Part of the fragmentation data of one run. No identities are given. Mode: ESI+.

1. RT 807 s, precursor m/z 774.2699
strong (>30%): 429.0356 667.0483
medium (5-30%): 281.0476 341.0493 355.0866 371.1424 445.1572 689.1396 713.3906 714.6698 755.6655 756.6773 757.6359
weak (<5%): 207.0677 223.0281 225.1688 297.0346 299.0372 651.0376 665.3500 686.8811

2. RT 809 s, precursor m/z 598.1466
strong (>30%): 281.0051 579.0162 580.4700 581.1231
medium (5-30%): 282.9163 297.0181 298.9626 341.0091 355.0473 357.0616 359.0255 371.0977 563.0454
weak (<5%): 267.0820 284.9174 373.1382 513.2509 561.9501

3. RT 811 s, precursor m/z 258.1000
strong (>30%): 199.0591 240.1057 241.2008
medium (5-30%): 155.0916 164.1086 164.9719 171.1758 176.2042 186.0736 190.0530 215.1707 216.2104 222.2091 223.0909 230.2858 238.9175
weak (<5%): 85.0767 100.0335 124.1609 125.1206 161.1039 170.1164 174.9058 201.9814 214.0996 242.0186

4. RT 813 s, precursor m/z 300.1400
strong (>30%): 282.1491 283.1493
medium (5-30%): 111.9758 113.1151 150.1612 165.8426 199.0367 212.2379 222.1342 237.0269 240.0343 241.1873 264.1043 265.1886 267.0272 268.1259 276.9142
weak (<5%): 80.9782 93.0587 167.0418 208.1498 253.9993 272.2090

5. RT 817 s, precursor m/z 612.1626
strong (>30%): 149.0446 281.0509 282.0515 283.0480 299.0614 300.0615 301.0588 417.0341 505.1061
medium (5-30%): 106.9776 133.0858 151.0396 221.0832 223.0651 355.0690 357.0676 357.1462 361.0257 371.1605 415.0311 416.0375 427.8435 444.8618 445.8559 455.8951 552.7249 580.8027 602.9135

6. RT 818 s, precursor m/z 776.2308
strong (>30%): 281.0510 341.0175 355.0696
medium (5-30%): 149.0447 223.0636 225.0426 266.9990 285.0095 299.0613 359.0285 371.0998 415.0370 429.0883
weak (<5%): 147.0663 221.0841

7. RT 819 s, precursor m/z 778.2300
strong (>30%): 223.0637 281.0506 355.0692 356.0700 357.0672
medium (5-30%): 149.0445 224.0646 225.0460 266.9988 282.0504 283.0470 285.0090 286.0113 287.0078 299.0587 300.0607 301.0576 341.0167 342.0190 343.0152 359.0266 360.0322 361.0247 431.0928 607.5838 637.4530 735.4893 766.2563

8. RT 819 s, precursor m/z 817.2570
strong (>30%): 799.9241
medium (5-30%): 175.1127 349.0068 371.1024 405.7705 460.4175 489.3579 560.5103 580.9820 595.5748 723.9910 732.2273 732.9865 739.7375 740.3534 743.3716 754.1192 759.6721 789.4581 797.6204 800.9915
weak (<5%): 221.1789 353.2846 466.2833 519.2671 725.3658 754.7828 757.0848

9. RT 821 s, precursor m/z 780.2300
strong (>30%): 505.0778 745.0464
medium (5-30%): 281.0092 282.1008 283.0621 356.0167 357.0469 358.0632 371.2200 372.2207 373.1516 374.1668 375.1848 429.0989 430.1508 431.1342 432.1339 433.0961 447.2128 448.1556 449.1205 506.0757 507.0551 521.1794 523.2050 743.0232 743.9158
weak (<5%): 355.0809

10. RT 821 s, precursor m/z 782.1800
strong (>30%): 747.2128

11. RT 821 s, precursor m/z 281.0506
strong (>30%): 206.9961 263.1203 281.0494
medium (5-30%): 127.0873 133.1607 136.1812 136.9438 150.1334 169.1034 179.8222 181.1449 193.0709 220.9476 231.1687 262.1447 267.1057
weak (<5%): 69.0900 178.9392 235.2939 244.8205 249.0353 253.2909 265.0152 268.8982

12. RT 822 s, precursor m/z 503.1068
strong (>30%): 149.0448 281.0511 299.0616 344.9765 415.0367
medium (5-30%): 147.0656 167.0552 221.0841 239.0947 326.9656 341.0171 359.0286

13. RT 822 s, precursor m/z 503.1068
strong (>30%): 281.0515 415.0051
medium (5-30%): 221.0495 299.0633 341.0078

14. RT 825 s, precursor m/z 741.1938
strong (>30%): 281.0030 429.0385 503.0862
medium (5-30%): 298.8199 340.9605 359.3417 392.0753 415.0486 527.2509 583.5013 643.8585 655.8739 669.3887 681.6078 690.5285 695.4255 703.0923 723.3735 724.4601
weak (<5%): 301.9528 419.4091 475.3564 533.2996 548.7841 550.2755 678.3853 684.5925 697.6412

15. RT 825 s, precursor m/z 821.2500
strong (>30%): 371.1937 541.3792 568.3419 622.4860 633.1880 673.0557 736.1750 804.9757 806.2272
medium (5-30%): 186.0798 267.0620 375.2433 377.0837 449.2394 451.0334 558.3232 574.7073 582.7297 596.7755 599.3436 761.6304
weak (<5%): 375.9567

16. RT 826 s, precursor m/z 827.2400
strong (>30%): 282.1084 371.1723 434.0106 456.2630 469.0999 530.7741 570.4225 593.7406 617.3383 631.3369 742.0594 749.4351 764.0075 767.2197 769.5789 783.3312 784.0109 790.8496 809.4471 811.0372 812.0950
medium (5-30%): 447.1723 595.2824 628.7941 739.5852 741.2119 765.6655

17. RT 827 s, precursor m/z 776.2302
strong (>30%): 341.0181 355.0698
medium (5-30%): 149.0448 223.0637 225.0424 266.9989 281.0510 285.0094 299.0612 359.0284 371.1020 415.0366 429.0886

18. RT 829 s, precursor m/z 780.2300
strong (>30%): 505.0385 507.0224 745.0825
medium (5-30%): 281.0375 282.0668 283.0927 283.9733 297.0259 299.1080 342.9899 355.0295 356.0497 357.1666 358.0554 372.9800 374.0469 429.0914 431.0327 432.0657 433.0463 447.2141 448.0873 504.2352 506.0437 521.1078 523.0174 743.5121 744.4482

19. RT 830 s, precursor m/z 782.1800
strong (>30%): 507.2098 747.0382
medium (5-30%): 283.1119 285.1488 358.2415 373.1240 374.0071 375.1147 431.2169 432.1711 433.2527 449.1160 506.1548

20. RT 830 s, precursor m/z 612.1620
strong (>30%): 223.0636 281.0510 299.0614 355.0697
medium (5-30%): 207.0320 225.0427 285.0096 297.0822
weak (<5%): 266.9992

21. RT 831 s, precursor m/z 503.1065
strong (>30%): 149.0447 281.0509 299.0611 344.9761 415.0364
medium (5-30%): 147.0655 167.0553 221.0840 239.0945 326.9651 341.0176 359.0285

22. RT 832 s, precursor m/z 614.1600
strong (>30%): 223.0635 281.0508 283.0482 299.0605 301.0588 355.0695 356.0701 357.0671
medium (5-30%): 207.0318 224.0640 225.0584 282.0515 285.0098 287.0071 297.0827 300.0614
weak (<5%): 227.0388 266.9981 268.9955

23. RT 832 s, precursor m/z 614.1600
strong (>30%): 281.0520 282.0625 283.0908 297.0275 298.1018 299.0504 301.0274 355.0698 357.0484 373.1837 597.1033
medium (5-30%): 300.1173 356.0811 371.1024 372.1204 375.0651 596.3392
weak (<5%): 374.0517 579.1736 595.1110

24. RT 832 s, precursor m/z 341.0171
strong (>30%): 325.0172 325.9737
medium (5-30%): 323.1996
weak (<5%): 209.0392 281.0808 296.2794 299.2556

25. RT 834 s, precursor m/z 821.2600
strong (>30%): 377.0817 532.5995 661.4266 704.8257 705.5317 761.5021 803.5887 804.7072 806.2513 812.8090
medium (5-30%): 337.1000 447.2790 451.3823 489.3840 531.4959 557.9921 558.9266 565.2006 587.2950 631.4276 658.9108 663.2615 697.6367 727.3432 790.9203

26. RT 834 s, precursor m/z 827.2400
strong (>30%): 437.8369 503.1506 520.0722 557.6500 593.5952 606.0786 641.6994 684.5251 707.3705 713.4016 742.0671 767.6619 791.2008 793.9279
medium (5-30%): 473.3101 535.6150 601.4997 615.9462 679.2740 683.6668 697.3738 709.2547 733.3270 764.2460 767.0116 770.1921 772.6532 795.8120

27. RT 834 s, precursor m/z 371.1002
strong (>30%): 266.9988 285.0096 355.0697
medium (5-30%): 149.0449 281.0510 299.0611
weak (<5%): 268.9779 339.0380

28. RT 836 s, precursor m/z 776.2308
strong (>30%): 281.0509 355.0699
medium (5-30%): 149.0447 223.0636 225.0426 266.9986 285.0095 299.0612 341.0171 359.0286 371.1012 429.0881
weak (<5%): 415.0400

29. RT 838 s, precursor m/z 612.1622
strong (>30%): 223.0638 281.0512 299.0616 355.0699
medium (5-30%): 225.0429 285.0097 297.0824
weak (<5%): 207.0322 266.9987

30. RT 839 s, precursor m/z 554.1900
strong (>30%): 223.0638 283.0487 355.0681 356.0684 357.0673
medium (5-30%): 112.1281 195.8127 224.0649 225.0613 248.9758 265.0696 281.0521 343.0134 431.8805 470.9588 474.2219

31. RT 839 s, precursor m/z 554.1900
strong (>30%): 373.0511 447.0331
medium (5-30%): 221.0603 357.1590 371.0382 372.0578 446.1272
weak (<5%): 223.1440 445.2709 536.4279

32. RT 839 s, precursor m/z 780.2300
strong (>30%): 357.0436 373.1866 505.1499 507.1624 744.3853 745.2803
medium (5-30%): 222.9843 224.9641 282.1374 283.2296 298.8087 356.2955 358.2958 371.1884 431.2337 432.1665 445.1952 446.1386 447.1535 449.1702 506.0908 523.1418 687.8845 693.6945 695.1154 720.5080 743.3885 763.4390

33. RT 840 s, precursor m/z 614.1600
strong (>30%): 223.0637 281.0513 283.0483 299.0608 301.0590 355.0699 356.0705 357.0677
medium (5-30%): 224.0638 225.0587 226.0431 282.0516 285.0094 287.0054 297.0820 300.0620
weak (<5%): 207.0336 227.0394 266.9987

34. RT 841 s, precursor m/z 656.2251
strong (>30%): 355.0696
medium (5-30%): 221.0839 223.0634 266.9991 281.0517 285.0095 299.0606 341.0165 359.0269 429.0857 614.4019
weak (<5%): 147.0665 149.0442 195.0562 248.2135 251.0968 316.1167 400.9906 480.1193

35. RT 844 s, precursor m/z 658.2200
strong (>30%): 357.0004 594.9049
medium (5-30%): 355.0746 355.9971 371.0419 372.1369 373.0365 444.9801 447.0925 578.9244 640.2822 641.4334
weak (<5%): 222.9704 224.0283 225.0243 446.2404 459.3313 593.2019

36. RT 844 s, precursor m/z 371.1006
strong (>30%): 266.9989 285.0096 355.0698
medium (5-30%): 149.0450 281.0510 299.0625 320.8543
weak (<5%): 268.9789 339.0382

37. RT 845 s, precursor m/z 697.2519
strong (>30%): 611.6420 612.9435 679.5035 680.5374
medium (5-30%): 311.2827 337.2838 371.2531 420.4077 465.2707 482.2985 498.4298 528.0452 540.1168 561.9884 567.4715 583.2737 596.1886 602.0316 609.3028 623.4767 636.5764 637.5692 639.2230 660.5977 661.3755 664.6002 678.3027 687.4161

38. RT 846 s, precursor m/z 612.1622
strong (>30%): 223.0637 281.0511 299.0617 355.0699
medium (5-30%): 207.0321 225.0428 285.0096 297.0825
weak (<5%): 266.9987

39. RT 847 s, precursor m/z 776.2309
strong (>30%): 281.0505 355.0696
medium (5-30%): 149.0446 223.0640 225.0423 266.9983 285.0089 299.0618 341.0179 343.1295 359.0283 415.0333 429.0882
weak (<5%): 161.0887 227.7996 272.7468 284.3297 420.7764

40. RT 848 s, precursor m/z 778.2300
strong (>30%): 503.0723 505.1415 742.3154 743.2001
medium (5-30%): 281.1242 282.2289 283.1514 297.1575 299.0604 355.0565 356.2546 357.1344 371.1461 372.1874 373.1551 429.1921 430.1863 431.1797 445.1727 446.1791 447.0709 504.1602 520.2177 521.2795 692.8218 727.0887 741.2300 760.6056

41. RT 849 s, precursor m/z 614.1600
strong (>30%): 223.0638 225.0594 281.0512 283.0485 299.0621 301.0586 355.0700 357.0675
medium (5-30%): 207.0317 209.0312 224.0632 226.0435 227.0388 282.0513 287.0076 297.0807 300.0623 356.0700
weak (<5%): 140.9072 154.9245 188.1349 261.0015 286.3327 363.7268 427.9212 525.3516 567.1277

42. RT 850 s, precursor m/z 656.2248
strong (>30%): 355.0697
medium (5-30%): 221.0841 223.0628 225.0441 251.0906 281.0497 285.0099 299.0617 341.0175 359.0274
weak (<5%): 138.1132 181.8618 190.0210 339.8194 353.7132 579.2891 579.3196 586.7177

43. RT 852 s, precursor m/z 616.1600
strong (>30%): 223.0636 224.0652 225.0598 281.0503 283.0480 299.0594 301.0584 357.0675 358.0689 359.0647
medium (5-30%): 112.0460 154.1895 227.0393 241.0411 261.1227 282.0508 284.0476 285.0427 300.0599 302.0628 303.0603 355.0667 356.0712 504.4844 545.8868 548.6184 573.4127 582.2216

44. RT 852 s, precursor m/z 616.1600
strong (>30%): 598.4391 599.0942
medium (5-30%): 281.0299 282.0968 283.1646 284.1619 285.0647 297.0898 298.3328 299.1439 300.1720 301.0667 302.1501 303.1396 355.1052 356.2229 357.0818 358.1556 359.1834 373.1456 374.0229 375.0887 597.2064
weak (<5%): 377.1487 606.8240 607.6323

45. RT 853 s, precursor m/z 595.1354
strong (>30%): 281.0550 297.1290 355.1520 371.1815 535.4614 576.4225 577.5516 578.5197
medium (5-30%): 253.2835 266.7290 283.2191 299.1969 308.1926 321.3023 349.3007 373.2238 405.2882 407.3089 459.3563 465.3102 467.2112 481.0306 537.1539 557.7149 558.9561 564.2368 586.1408 587.0222

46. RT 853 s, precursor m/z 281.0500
strong (>30%): 205.2050 206.1524 207.0970 263.2307
medium (5-30%): 104.9915 109.0849 123.0084 137.0977 139.0372 149.1552 150.1164 151.0699 153.2016 154.9565 159.1705 163.1442 179.1478 193.1949 210.0576 221.0310 223.1375 235.2343 237.1188 238.1940 245.2065 264.1540 265.9700 267.1342

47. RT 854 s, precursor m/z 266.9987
strong (>30%): 227.9253 237.9209 267.0003
medium (5-30%): 122.0601 145.1042 179.0351 209.9141 224.9785
weak (<5%): 129.0731 183.0913

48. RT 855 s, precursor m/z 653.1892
strong (>30%): 567.9139 589.9789 595.1317 634.4937 635.3652 636.4038 637.0408
medium (5-30%): 221.0798 262.0935 262.9832 269.1097 309.1299 310.2271 327.1890 407.3879 414.9764 441.2364 495.1169 523.0547 537.3152 562.2704 565.4509 568.7386 571.4320 591.3589 592.6019 593.3110 623.1614

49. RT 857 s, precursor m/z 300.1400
strong (>30%): 282.2698 283.1780 284.0482
medium (5-30%): 98.0607 112.8937 126.1510 128.0068 159.1104 164.0016 168.0909 180.2257 197.2001 204.2061 205.1429 208.2034 222.2788 226.1127 239.1790 251.1485 254.1514 264.1675 266.2504 268.2306 280.1727 281.2001
weak (<5%): 273.1936

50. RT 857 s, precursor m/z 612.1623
strong (>30%): 223.0636 281.0510 299.0614 355.0697
medium (5-30%): 207.0320 225.0428 266.9978 285.0101 297.0830

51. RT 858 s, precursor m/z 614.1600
strong (>30%): 223.0635 225.0581 281.0507 282.0514 283.0484 299.0613 355.0710 356.0697 357.0667
medium (5-30%): 129.8620 145.9919 168.0064 224.0628 227.0396 263.1945 281.9580 287.7953 295.2951 300.0600 301.0599 399.6883 489.0075 501.6519 571.3769

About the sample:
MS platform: LTQ Velos ETD
Method: LC-MS/MS lipidomics, positive mode
Run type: blank
Project: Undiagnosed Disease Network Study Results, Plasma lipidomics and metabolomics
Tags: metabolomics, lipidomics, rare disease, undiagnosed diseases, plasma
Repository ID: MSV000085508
